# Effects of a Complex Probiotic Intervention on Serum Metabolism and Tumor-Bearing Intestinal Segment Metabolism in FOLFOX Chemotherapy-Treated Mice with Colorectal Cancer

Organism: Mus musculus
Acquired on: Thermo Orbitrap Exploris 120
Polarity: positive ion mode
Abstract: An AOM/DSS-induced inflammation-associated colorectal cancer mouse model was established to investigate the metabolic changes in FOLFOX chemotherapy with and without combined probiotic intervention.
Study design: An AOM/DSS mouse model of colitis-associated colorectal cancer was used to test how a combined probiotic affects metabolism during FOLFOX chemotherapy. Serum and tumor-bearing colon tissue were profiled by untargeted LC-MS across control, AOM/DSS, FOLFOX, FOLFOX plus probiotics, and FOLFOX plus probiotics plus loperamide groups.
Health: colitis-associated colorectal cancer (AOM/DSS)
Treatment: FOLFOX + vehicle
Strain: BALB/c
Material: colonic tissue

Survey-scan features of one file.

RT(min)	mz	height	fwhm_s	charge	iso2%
3.32	790.916	4.4e5	5	-	-
3.32	135.003	4.2e5	6	-	-
3.32	834.880	4.2e5	3	-	-
3.32	90.977	4.0e5	6	-	-
3.32	554.943	3.6e5	4	-	-
3.32	892.920	3.5e5	3	-	-
3.32	557.871	2.9e5	4	-	-
3.33	692.020	3.2e6	2	-	-
3.33	704.953	2.9e6	3	1	-
3.33	866.981	2.7e6	3	-	-
3.33	390.994	2.4e6	4	-	-
3.33	472.997	2.4e6	3	-	-
3.33	177.038	1.9e6	3	-	-
3.33	786.956	1.9e6	3	-	-
3.33	843.020	1.7e6	3	-	-
3.33	526.988	1.7e6	3	-	-
3.33	254.982	1.6e6	4	-	-
3.33	660.964	1.3e6	3	1	-
3.33	192.014	1.2e6	3	-	-
3.33	603.930	1.2e6	3	-	-
3.33	948.984	1.2e6	3	-	-
3.33	890.942	1.1e6	3	-	-
3.33	611.996	1.0e6	3	-	-
3.33	715.982	1.0e6	3	-	-
3.33	656.914	8.4e5	3	-	-
3.33	270.978	8.0e5	5	-	-
3.33	468.947	7.3e5	3	-	-
3.33	870.939	7.3e5	3	-	-
3.33	950.963	6.9e5	3	-	-
3.33	172.030	6.4e5	3	-	-
3.33	613.976	6.2e5	3	-	-
3.33	418.989	6.0e5	3	-	-
3.33	336.986	5.8e5	3	-	-
3.33	952.942	4.8e5	3	-	-
3.33	739.909	3.8e5	3	-	-
3.33	635.957	3.1e5	3	-	-
3.33	106.971	2.8e5	9	-	-
3.35	321.997	3.3e6	4	-	-
3.35	328.035	3.1e6	3	-	-
3.35	404.001	2.8e6	3	-	-
3.35	155.056	2.1e6	3	-	-
3.35	551.975	2.0e6	3	-	-
3.35	104.996	1.8e6	5	-	-
3.35	633.979	1.5e6	3	-	-
3.35	529.993	1.4e6	3	-	-
3.35	469.972	1.4e6	3	-	-
3.35	410.038	1.2e6	2	-	-
3.35	447.990	1.2e6	3	-	-
3.35	492.042	8.6e5	2	-	-
3.35	486.006	7.3e5	2	-	-
3.35	531.972	5.8e5	2	-	-
3.35	365.987	5.2e5	3	-	-
3.35	299.010	4.0e5	3	-	-
3.35	894.899	3.5e5	3	-	-
3.36	210.956	3.2e6	7	-	-
3.36	387.969	1.8e6	4	-	-
3.36	246.032	1.8e6	3	-	-
3.36	133.074	1.5e6	3	-	-
3.36	144.985	1.4e6	6	-	-
3.36	104.997	1.1e6	4	-	-
3.36	520.945	8.3e5	6	-	-
3.36	325.184	7.1e5	3	-	-
3.36	449.969	7.0e5	3	-	-
3.36	268.015	5.0e5	3	-	-
3.36	471.952	4.0e5	5	-	-
3.36	272.956	2.4e5	9	-	-
3.37	504.888	1.8e6	8	-	-
3.37	175.119	1.4e6	2	-	-
3.37	460.924	1.1e6	7	-	-
3.37	522.925	6.8e5	8	-	-
3.37	378.921	4.7e5	7	-	-
3.37	626.882	4.3e5	6	-	-
3.37	493.934	4.1e5	4	-	-
3.37	612.832	3.9e5	5	-	-
3.37	533.951	3.3e5	3	-	-
3.37	876.877	2.9e5	3	-	-
3.37	816.854	2.8e5	4	-	-
3.38	628.888	7.2e5	7	-	-
3.38	566.889	7.2e5	5	-	-
3.38	309.986	6.8e5	7	-	-
3.38	544.907	6.4e5	7	-	-
3.38	588.870	5.3e5	8	-	-
3.38	734.850	5.0e5	7	-	-
3.38	674.832	4.5e5	5	-	-
3.38	391.989	3.5e5	5	-	-
3.38	595.952	2.9e5	5	-	-
3.38	794.874	2.8e5	4	-	-
3.39	380.874	3.2e6	6	-	-
3.39	400.903	2.5e6	5	-	-
3.39	446.846	2.4e6	5	-	-
3.39	318.900	2.0e6	6	-	-
3.39	266.098	1.9e6	3	-	-
3.39	484.886	1.3e6	5	-	-
3.39	508.846	1.3e6	5	-	-
3.39	462.878	1.2e6	5	-	-
3.39	546.886	1.1e6	5	-	-
3.39	462.903	1.0e6	5	-	-
3.39	353.228	1.0e6	3	-	-
3.39	506.867	9.5e5	5	-	-
3.39	652.849	9.2e5	6	-	-
3.39	125.021	8.4e5	3	-	-
3.39	524.904	8.0e5	5	-	-
3.39	544.881	7.9e5	5	-	-
3.39	552.810	7.6e5	4	-	-
3.39	906.775	7.5e5	4	-	-
3.39	650.871	7.2e5	7	-	-
3.39	568.868	7.0e5	5	-	-
3.39	990.757	6.5e5	3	-	-
3.39	348.100	5.9e5	3	-	-
3.39	736.832	5.3e5	5	-	-
3.39	568.842	5.3e5	5	-	-
3.39	782.775	5.0e5	5	-	-
3.39	760.793	4.6e5	5	-	-
3.39	966.796	4.3e5	5	-	-
3.39	672.852	3.8e5	5	-	-
3.39	344.985	3.8e5	6	-	-
3.39	880.836	3.6e5	5	-	-
3.39	714.850	3.6e5	3	-	-
3.39	796.852	3.3e5	5	-	-
3.39	954.684	3.2e5	3	-	-
3.39	904.796	3.0e5	5	-	-
3.39	636.793	2.8e5	5	-	-
3.39	198.070	2.8e5	5	-	-
3.39	335.927	2.4e5	9	-	-
3.40	424.864	2.3e6	6	-	-
3.40	570.847	2.0e6	5	-	-
3.40	486.865	1.9e6	5	1	-
3.40	654.829	1.6e6	5	-	-
3.40	676.811	1.4e6	5	-	-
3.40	632.847	1.3e6	5	-	-
3.40	548.865	1.3e6	5	-	-
3.40	592.829	1.2e6	5	-	-
3.40	526.883	1.2e6	5	-	-
3.40	716.830	1.1e6	5	-	-
3.40	528.849	9.8e5	5	-	-
3.40	630.868	9.1e5	5	-	-
3.40	800.811	8.6e5	5	-	-
3.40	884.793	8.5e5	5	1	-
3.40	319.895	7.4e5	9	-	-
3.40	486.840	7.2e5	5	-	-
3.40	380.899	6.8e5	6	-	-
3.40	590.850	6.8e5	5	-	-
3.40	968.777	6.4e5	4	-	-
3.40	252.928	6.4e5	5	-	-
3.40	614.812	6.2e5	5	-	-
3.40	882.814	5.7e5	5	-	-
3.40	694.846	5.4e5	4	-	-
3.40	208.938	5.4e5	6	-	-
3.40	1052.757	5.3e5	4	-	-
3.40	1136.741	4.9e5	3	-	-
3.40	358.892	4.8e5	4	-	-
3.40	758.815	4.6e5	4	-	-
3.40	798.832	4.3e5	5	-	-
3.40	411.010	4.1e5	9	-	-
3.40	712.870	3.6e5	4	-	-
3.40	332.895	3.6e5	9	-	-
3.40	756.835	3.1e5	3	-	-
3.40	1158.722	3.1e5	3	-	-
3.40	194.127	2.9e5	9	-	-
3.40	778.827	2.8e5	5	-	-
3.40	864.784	2.8e5	3	-	-
3.40	780.800	2.5e5	4	-	-
3.40	804.758	2.5e5	3	-	-
3.40	266.923	2.5e5	10	-	-
3.41	402.882	2.4e6	5	-	-
3.41	464.883	1.1e6	5	-	-
3.41	698.795	7.9e5	5	-	-
3.41	738.810	7.2e5	5	-	-
3.41	530.828	6.7e5	5	-	-
3.41	822.793	6.4e5	5	-	-
3.41	250.892	6.0e5	10	-	-
3.41	425.859	3.4e5	4	-	-
3.41	203.102	3.1e5	3	-	-
3.41	1030.776	3.0e5	3	-	-
3.41	928.756	2.7e5	3	-	-
3.41	78.956	2.6e5	12	-	-
3.41	895.782	2.6e5	3	-	-
3.41	481.925	2.4e5	3	-	-
3.42	296.918	6.2e5	8	-	-
3.42	262.982	5.1e5	14	-	-
3.42	329.007	4.5e5	11	-	-
3.42	359.888	4.0e5	9	-	-
3.42	247.004	3.5e5	11	-	-
3.42	1074.741	2.6e5	3	-	-
3.43	290.884	6.2e5	9	-	-
3.43	375.957	3.9e5	7	-	-
3.45	210.133	6.1e5	7	-	-
3.46	144.102	2.6e6	3	-	-
3.46	246.156	2.2e6	10	-	-
3.46	331.932	1.9e6	3	-	-
3.46	120.003	1.8e6	3	-	-
3.46	265.960	1.2e6	3	-	-
3.46	371.924	1.1e6	4	-	-
3.46	307.970	1.1e6	3	-	-
3.46	347.963	8.4e5	4	-	-
3.46	437.896	7.9e5	3	-	-
3.46	413.935	5.7e5	3	-	-
3.46	160.133	4.7e5	7	-	-
3.46	453.927	4.6e5	3	-	-
3.46	241.999	3.7e5	3	-	-
